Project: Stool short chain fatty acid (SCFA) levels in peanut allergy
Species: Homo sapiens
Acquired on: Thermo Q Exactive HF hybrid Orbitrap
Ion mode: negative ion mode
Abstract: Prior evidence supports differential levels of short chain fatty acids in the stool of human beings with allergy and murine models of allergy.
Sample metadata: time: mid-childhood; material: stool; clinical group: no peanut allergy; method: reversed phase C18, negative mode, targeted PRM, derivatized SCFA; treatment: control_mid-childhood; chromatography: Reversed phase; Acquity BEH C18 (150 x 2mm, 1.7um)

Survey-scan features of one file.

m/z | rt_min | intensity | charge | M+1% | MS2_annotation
157.011 | 6.95 | 6.7e4 | - | - |
206.972 | 6.96 | 1.7e5 | - | - |
458.161 | 6.96 | 4.0e4 | - | - |
275.094 | 6.96 | 3.9e4 | - | - |
254.078 | 6.96 | 4.8e4 | - | - |
244.049 | 6.97 | 5.6e5 | 1 | 9 |
170.943 | 6.97 | 1.0e5 | - | - |
422.184 | 6.97 | 3.3e4 | - | - |
420.983 | 6.97 | 2.7e4 | - | - |
208.072 | 6.97 | 7.4e6 | 1 | 10 |
276.060 | 6.97 | 3.4e4 | - | - |
191.946 | 6.98 | 8.6e4 | - | - |
297.080 | 6.98 | 3.1e4 | - | - |
190.928 | 6.98 | 1.4e5 | - | - |
225.897 | 6.98 | 1.1e5 | - | - |
209.070 | 6.98 | 8.2e4 | - | - |
271.069 | 6.99 | 1.8e5 | 1 | 12 |
164.947 | 6.99 | 1.1e5 | - | - |
304.964 | 6.99 | 7.5e4 | - | - |
306.961 | 6.99 | 5.9e4 | 1 | 10 |
228.096 | 7.00 | 2.4e4 | - | - |
197.075 | 7.01 | 7.4e4 | - | - |
227.092 | 7.02 | 1.8e5 | - | - |
319.080 | 7.13 | 3.0e4 | - | - |
205.839 | 7.17 | 3.9e4 | - | - |
404.085 | 7.22 | 2.8e4 | 1 | 20 |
409.077 | 7.22 | 1.2e5 | 1 | 19 |
387.095 | 7.22 | 5.3e4 | 1 | 20 |
341.089 | 7.23 | 9.6e5 | 1 | 17 |
377.066 | 7.23 | 7.2e4 | 1 | 18 |
343.122 | 7.26 | 2.8e4 | 1 | 22 |
215.009 | 7.28 | 3.6e4 | - | - |
215.868 | 7.33 | 3.7e4 | - | - |
234.052 | 7.34 | 7.3e4 | 1 | 9 |
329.074 | 7.34 | 2.7e4 | - | - |
266.078 | 7.34 | 2.0e5 | 1 | 13 |
217.865 | 7.36 | 2.5e4 | - | - |
329.143 | 7.36 | 6.5e4 | 1 | 16 |
296.021 | 7.36 | 4.7e4 | - | - |
260.044 | 7.37 | 4.5e5 | 1 | 9 |
306.050 | 7.37 | 2.8e5 | 1 | 11 |
296.144 | 7.42 | 2.9e4 | - | - |
299.096 | 7.44 | 2.7e4 | 1 | 23 |
439.188 | 7.44 | 7.3e4 | 1 | 24 |
485.193 | 7.45 | 7.6e4 | 1 | 30 |
272.035 | 7.46 | 2.1e5 | 1 | 10 |
210.052 | 7.50 | 5.6e4 | 1 | 9 |
321.192 | 7.50 | 3.7e4 | - | - |
207.836 | 7.51 | 3.8e4 | - | - |
215.009 | 7.59 | 4.2e4 | - | - |
364.188 | 7.62 | 3.8e4 | 1 | 19 |
255.066 | 7.64 | 5.0e4 | 1 | 19 |
220.072 | 7.67 | 3.4e4 | - | - |
220.072 | 7.78 | 8.4e4 | 1 | 13 |
265.926 | 7.85 | 1.6e5 | 1 | 5 |
201.113 | 7.90 | 1.2e5 | 1 | 11 |
280.094 | 7.90 | 4.7e4 | - | - |
327.127 | 7.94 | 4.1e4 | - | - |
173.996 | 7.96 | 3.7e4 | - | - |
277.047 | 7.97 | 1.1e5 | 1 | 11 |
286.083 | 7.98 | 3.1e4 | 1 | 17 |
220.072 | 8.00 | 7.3e4 | - | - |
192.928 | 8.02 | 1.2e5 | - | - |
238.931 | 8.06 | 1.0e5 | - | - |
313.112 | 8.06 | 5.1e4 | - | - |
228.125 | 8.06 | 5.6e4 | - | - |
349.972 | 8.06 | 3.3e4 | - | - |
343.159 | 8.07 | 6.8e4 | - | - |
332.027 | 8.07 | 3.5e4 | - | - |
427.988 | 8.07 | 2.7e4 | - | - |
198.936 | 8.08 | 2.1e5 | - | - |
323.084 | 8.08 | 1.5e5 | 1 | 24 |
339.100 | 8.08 | 1.3e5 | 1 | 10 |
262.081 | 8.08 | 8.0e4 | - | - |
343.043 | 8.08 | 5.3e4 | - | - |
325.993 | 8.08 | 3.6e4 | - | - |
325.004 | 8.08 | 3.5e4 | - | - |
264.078 | 8.08 | 3.3e4 | - | - |
329.028 | 8.08 | 3.0e4 | - | - |
225.107 | 8.09 | 9.4e7 | 1 | 11 |
261.084 | 8.09 | 8.0e6 | 1 | 10 |
288.103 | 8.09 | 1.5e6 | 1 | 12 |
226.104 | 8.09 | 8.7e5 | 1 | 9 |
451.222 | 8.09 | 8.1e5 | 1 | 21 |
271.113 | 8.09 | 6.8e5 | 1 | 13 |
293.095 | 8.09 | 4.7e5 | 1 | 11 |
487.199 | 8.09 | 3.4e5 | 1 | 22 |
321.998 | 8.09 | 2.6e5 | - | - |
438.017 | 8.09 | 2.3e5 | 1 | 18 |
323.996 | 8.09 | 1.9e5 | - | - |
206.972 | 8.09 | 1.8e5 | - | - |
370.030 | 8.09 | 1.7e5 | 1 | 16 |
315.139 | 8.09 | 8.4e4 | - | - |
323.075 | 8.09 | 8.1e4 | - | - |
323.006 | 8.09 | 6.5e4 | - | - |
360.001 | 8.09 | 5.7e4 | - | - |
220.966 | 8.09 | 3.8e4 | - | - |
307.031 | 8.09 | 3.5e4 | - | - |
339.088 | 8.09 | 3.4e4 | - | - |
317.004 | 8.09 | 3.3e4 | - | - |
395.020 | 8.09 | 3.0e4 | - | - |
355.170 | 8.09 | 4.7e4 | - | - |
209.112 | 8.09 | 4.4e4 | - | - |
289.100 | 8.09 | 2.6e4 | - | - |
327.033 | 8.10 | 8.1e4 | - | - |
298.156 | 8.10 | 2.8e4 | - | - |
224.101 | 8.11 | 3.5e5 | - | - |
260.078 | 8.11 | 3.7e4 | - | - |
222.088 | 8.11 | 1.7e6 | 1 | 11 | C10H12N3O3-
225.168 | 8.11 | 3.3e5 | 1 | 10 |
258.065 | 8.12 | 1.3e5 | - | - |
260.062 | 8.12 | 3.9e4 | - | - |
215.009 | 8.12 | 2.7e4 | - | - |
311.096 | 8.15 | 4.9e4 | - | - |
205.839 | 8.15 | 2.6e4 | - | - |
229.132 | 8.16 | 1.9e5 | 1 | 11 |
225.045 | 8.17 | 1.4e5 | - | - |
254.060 | 8.18 | 5.4e4 | - | - |
339.100 | 8.18 | 1.1e5 | - | - |
332.922 | 8.18 | 2.5e4 | - | - |
150.982 | 8.18 | 2.4e4 | - | - |
301.123 | 8.19 | 3.0e4 | - | - |
343.043 | 8.19 | 5.0e4 | - | - |
327.033 | 8.20 | 7.6e4 | - | - |
349.972 | 8.20 | 4.2e4 | - | - |
215.009 | 8.20 | 3.4e4 | - | - |
351.969 | 8.20 | 2.8e4 | - | - |
323.001 | 8.20 | 2.4e4 | - | - |
288.103 | 8.20 | 1.4e6 | 1 | 12 |
487.199 | 8.20 | 2.6e5 | 1 | 20 |
262.081 | 8.20 | 7.0e4 | - | - |
332.027 | 8.20 | 3.6e4 | - | - |
439.021 | 8.20 | 3.4e4 | - | - |
225.107 | 8.21 | 7.3e7 | 1 | 11 |
261.084 | 8.21 | 6.3e6 | 1 | 10 |
226.104 | 8.21 | 7.5e5 | 1 | 10 |
271.113 | 8.21 | 7.4e5 | 1 | 13 |
451.222 | 8.21 | 5.6e5 | 1 | 22 |
293.095 | 8.21 | 3.3e5 | 1 | 16 |
370.030 | 8.21 | 2.2e5 | 1 | 11 |
323.084 | 8.21 | 1.4e5 | - | - |
315.139 | 8.21 | 9.0e4 | - | - |
355.170 | 8.21 | 5.3e4 | - | - |
329.028 | 8.21 | 3.1e4 | - | - |
224.101 | 8.21 | 2.1e5 | - | - |
323.006 | 8.21 | 8.3e4 | - | - |
209.112 | 8.21 | 4.9e4 | - | - |
360.001 | 8.21 | 4.7e4 | - | - |
325.004 | 8.21 | 4.2e4 | - | - |
152.046 | 8.21 | 4.0e4 | - | - |
264.078 | 8.21 | 3.2e4 | - | - |
232.935 | 8.21 | 2.7e4 | - | - |
438.017 | 8.22 | 2.1e5 | - | - |
323.075 | 8.22 | 5.8e4 | - | - |
182.101 | 8.22 | 3.3e4 | - | - |
339.088 | 8.22 | 2.8e4 | - | - |
313.123 | 8.22 | 2.7e4 | - | - |
440.889 | 8.22 | 2.4e4 | - | - |
448.203 | 8.22 | 2.9e5 | 1 | 26 |
484.180 | 8.22 | 1.4e5 | 1 | 33 |
184.915 | 8.22 | 9.6e4 | - | - |
170.943 | 8.22 | 9.4e4 | - | - |
403.101 | 8.22 | 8.6e4 | - | - |
200.933 | 8.22 | 2.7e4 | - | - |
294.915 | 8.22 | 2.6e4 | - | - |
223.085 | 8.23 | 2.5e5 | 1 | 11 |
198.936 | 8.23 | 2.1e5 | - | - |
290.076 | 8.23 | 1.4e5 | 1 | 10 |
286.087 | 8.23 | 6.8e4 | - | - |
320.065 | 8.23 | 5.4e4 | - | - |
259.062 | 8.23 | 2.7e4 | - | - |
222.088 | 8.23 | 2.7e7 | 1 | 11 | C10H12N3O3-
481.161 | 8.23 | 4.7e4 | - | - |
324.014 | 8.23 | 3.4e4 | - | - |
258.065 | 8.24 | 2.1e6 | 1 | 11 | C10H13ClN3O3-
268.094 | 8.24 | 2.6e5 | 1 | 12 |
318.979 | 8.24 | 1.0e5 | - | - |
445.184 | 8.24 | 8.3e4 | 1 | 23 |
367.011 | 8.24 | 7.9e4 | - | - |
197.075 | 8.24 | 6.5e4 | - | - |
336.081 | 8.24 | 4.9e4 | - | - |
319.987 | 8.24 | 3.1e4 | - | - |
340.024 | 8.24 | 2.8e4 | - | - |
327.921 | 8.24 | 2.5e4 | - | - |
285.084 | 8.24 | 4.7e5 | - | - |
434.998 | 8.24 | 7.5e4 | - | - |
458.143 | 8.25 | 3.1e4 | - | - |
312.120 | 8.25 | 2.7e4 | - | - |
320.977 | 8.26 | 7.1e4 | - | - |
232.935 | 8.27 | 2.7e4 | - | - |
170.943 | 8.27 | 9.8e4 | - | - |
222.149 | 8.27 | 5.1e4 | - | - |
225.169 | 8.27 | 3.3e4 | - | - |
271.921 | 8.28 | 2.6e4 | - | - |
325.094 | 8.34 | 3.6e5 | 1 | 17 | C16H13N4O4-
255.070 | 8.34 | 1.8e5 | 1 | 14 |
393.082 | 8.34 | 4.1e4 | 1 | 22 |
313.112 | 8.34 | 3.0e4 | 1 | 22 |
228.160 | 8.35 | 3.2e4 | - | - |
300.099 | 8.42 | 4.6e4 | 1 | 16 |
